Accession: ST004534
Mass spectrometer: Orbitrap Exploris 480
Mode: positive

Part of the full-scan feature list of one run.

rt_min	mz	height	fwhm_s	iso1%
0.24	369.123	1.7e4	7	-
0.24	399.179	1.6e4	7	-
0.24	388.281	1.5e4	7	-
0.24	353.339	1.4e4	7	-
0.24	355.234	1.2e4	8	-
0.25	358.229	5.2e4	9	-
0.25	359.243	4.9e4	9	-
0.25	376.220	4.6e4	4	-
0.25	368.388	4.0e4	9	-
0.25	356.276	2.9e4	9	-
0.25	381.253	2.7e4	4	-
0.25	363.274	2.5e4	9	-
0.25	373.349	2.0e4	5	-
0.25	357.277	1.4e4	9	-
0.25	358.213	1.2e4	6	-
0.27	377.321	3.8e4	9	-
0.27	364.175	2.9e4	9	-
0.27	366.298	2.4e4	6	-
0.27	369.061	1.8e4	6	-
0.27	395.331	1.8e4	9	-
0.27	361.840	1.7e4	9	-
0.27	389.341	1.5e4	9	-
0.27	351.289	1.5e4	9	-
0.27	374.242	1.4e4	5	-
0.28	367.066	3.5e4	9	-
0.28	398.944	3.3e4	9	-
0.28	396.419	2.4e4	9	-
0.28	385.147	2.4e4	9	-
0.28	395.242	1.3e4	7	-
0.28	373.246	1.1e4	5	-
0.28	395.960	1.1e4	8	-
0.28	387.380	1.0e4	7	-
0.29	356.353	4.8e4	9	-
0.29	365.252	2.1e4	9	-
0.29	371.279	2.0e4	9	-
0.29	353.194	1.9e4	9	-
0.29	366.225	1.7e4	9	-
0.29	368.352	1.7e4	8	-
0.29	355.321	1.7e4	9	-
0.29	387.135	1.3e4	4	-
0.30	353.353	3.6e4	9	-
0.30	377.145	2.8e4	9	-
0.30	359.339	2.5e4	7	-
0.30	377.964	2.4e4	9	-
0.30	351.215	2.2e4	9	-
0.30	354.409	1.6e4	6	-
0.30	383.242	1.5e4	9	-
0.30	352.271	1.3e4	7	-
0.31	365.105	3.6e4	9	-
0.31	392.234	2.0e4	9	-
0.31	376.355	2.0e4	7	-
0.31	352.257	1.8e4	9	-
0.31	380.313	1.7e4	9	-
0.31	358.294	1.7e4	8	-
0.33	352.358	5.0e4	9	-
0.33	353.229	4.6e4	9	-
0.33	387.363	4.4e4	9	-
0.33	350.304	4.2e4	9	-
0.33	384.395	3.2e4	9	-
0.33	382.368	2.4e4	9	-
0.33	374.327	2.2e4	9	-
0.33	381.254	1.9e4	5	-
0.33	356.127	1.8e4	9	-
0.33	364.356	1.4e4	6	-
0.34	386.275	3.0e4	9	-
0.34	387.240	2.5e4	9	-
0.34	358.843	2.3e4	9	-
0.34	392.993	2.2e4	9	-
0.34	399.296	2.1e4	9	-
0.34	392.253	2.0e4	9	-
0.34	386.398	1.8e4	8	-
0.34	359.018	1.7e4	8	-
0.39	417.372	2.4e4	10	-
0.39	425.962	4.7e3	9	-
0.39	428.335	4.2e3	4	-
0.40	433.293	1.5e4	10	-
0.40	429.238	9.3e3	10	-
0.40	442.355	8.9e3	10	-
0.40	435.309	8.8e3	10	-
0.40	429.956	8.4e3	10	-
0.40	429.215	8.3e3	10	-
0.40	404.241	7.7e3	9	-
0.40	421.452	7.4e3	9	-
0.40	406.377	6.3e3	10	-
0.40	402.229	6.0e3	9	-
0.40	441.190	5.6e3	5	-
0.40	427.139	5.4e3	4	-
0.40	412.094	4.8e3	8	-
0.41	410.385	1.0e4	10	-
0.41	425.256	9.7e3	10	-
0.41	435.236	8.3e3	10	-
0.41	431.910	7.1e3	10	-
0.41	417.336	6.1e3	9	-
0.41	449.325	5.3e3	4	-
0.41	423.381	5.3e3	4	-
0.41	435.195	4.0e3	6	-
0.42	431.351	1.3e4	10	-
0.42	410.260	1.2e4	10	-
0.42	439.255	1.0e4	10	-
0.42	402.375	8.2e3	10	-
0.42	410.297	7.0e3	6	-
0.42	406.910	4.3e3	6	-
0.43	405.246	3.1e4	10	-
0.43	403.281	2.9e4	10	-
0.43	425.275	1.8e4	10	-
0.43	404.993	1.5e4	10	-
0.43	422.287	1.2e4	10	43
0.43	427.253	1.2e4	10	-
0.43	433.182	9.6e3	10	-
0.43	438.260	9.1e3	10	-
0.43	433.331	9.1e3	9	-
0.43	408.245	7.6e3	10	-
0.43	418.221	7.2e3	10	-
0.43	412.366	6.7e3	9	-
0.43	409.366	6.5e3	5	-
0.43	433.221	4.5e3	6	-
0.44	415.283	2.2e4	10	-
0.44	400.377	2.1e4	10	-
0.44	404.278	1.1e4	10	-
0.44	421.280	1.1e4	10	-
0.44	434.174	1.0e4	10	-
0.44	415.037	9.8e3	10	-
0.44	409.312	8.5e3	10	-
0.44	401.286	6.4e3	9	-
0.44	422.245	3.9e3	7	-
0.46	425.215	5.2e4	10	-
0.46	425.136	2.2e4	10	-
0.46	421.221	1.9e4	10	-
0.46	429.089	1.7e4	10	-
0.46	423.199	1.5e4	10	-
0.46	446.916	1.3e4	10	-
0.46	410.472	9.0e3	4	-
0.46	445.312	9.0e3	10	-
0.46	425.290	8.6e3	10	-
0.46	444.227	8.1e3	10	-
0.46	408.419	6.3e3	10	-
0.46	436.240	6.2e3	6	-
0.46	404.205	6.1e3	5	-
0.46	410.436	6.0e3	9	-
0.47	440.295	4.0e4	10	-
0.47	409.257	3.7e4	10	-
0.47	402.358	2.9e4	10	-
0.47	422.397	2.3e4	10	-
0.47	411.362	2.2e4	10	-
0.47	446.371	2.0e4	10	-
0.47	436.259	1.9e4	10	-
0.47	438.503	1.7e4	10	38
0.47	441.413	1.4e4	10	-
0.47	418.163	1.4e4	10	-
0.47	411.094	1.3e4	10	-
0.47	424.426	1.1e4	10	-
0.47	428.425	1.1e4	10	-
0.47	404.911	9.1e3	10	-
0.47	405.334	8.9e3	10	-
0.47	449.849	8.5e3	9	-
0.47	445.263	7.5e3	10	-
0.47	405.352	6.5e3	10	-
0.47	406.249	6.4e3	10	-
0.47	426.379	6.3e3	7	-
0.47	422.966	6.3e3	10	-
0.47	433.275	6.2e3	8	-
0.47	439.411	5.7e3	9	-
0.47	414.126	5.6e3	9	-
0.47	401.305	5.5e3	9	-
0.47	425.446	4.5e3	5	-
0.48	415.144	5.3e4	10	31
0.48	415.342	4.7e4	10	-
0.48	409.382	4.1e4	10	-
0.48	409.183	3.9e4	10	-
0.48	406.203	3.9e4	10	-
0.48	415.272	3.4e4	10	-
0.48	432.179	3.1e4	10	-
0.48	448.174	2.1e4	10	-
0.48	404.310	1.5e4	10	-
0.48	446.262	1.2e4	10	-
0.48	432.908	1.2e4	10	112
0.48	400.359	1.2e4	10	-
0.48	421.185	1.0e4	10	-
0.48	432.279	9.8e3	10	-
0.48	447.258	9.2e3	9	-
0.48	405.262	9.1e3	10	-
0.48	408.340	9.1e3	10	-
0.48	432.871	9.0e3	10	-
0.48	408.288	7.6e3	9	-
0.48	405.211	7.6e3	10	-
0.48	405.299	7.3e3	10	-
0.48	424.451	6.9e3	10	-
0.48	418.330	6.3e3	5	-
0.48	414.938	6.3e3	10	-
0.48	423.273	6.2e3	10	-
0.48	409.367	6.1e3	5	-
0.48	405.958	5.9e3	7	-
0.48	410.205	5.8e3	10	-
0.48	427.433	4.2e3	6	-
0.49	443.304	5.6e4	10	29
0.49	411.398	4.6e4	10	-
0.49	423.310	4.3e4	10	19
0.49	438.365	3.6e4	10	-
0.49	408.307	3.4e4	10	-
0.49	403.237	3.4e4	10	-
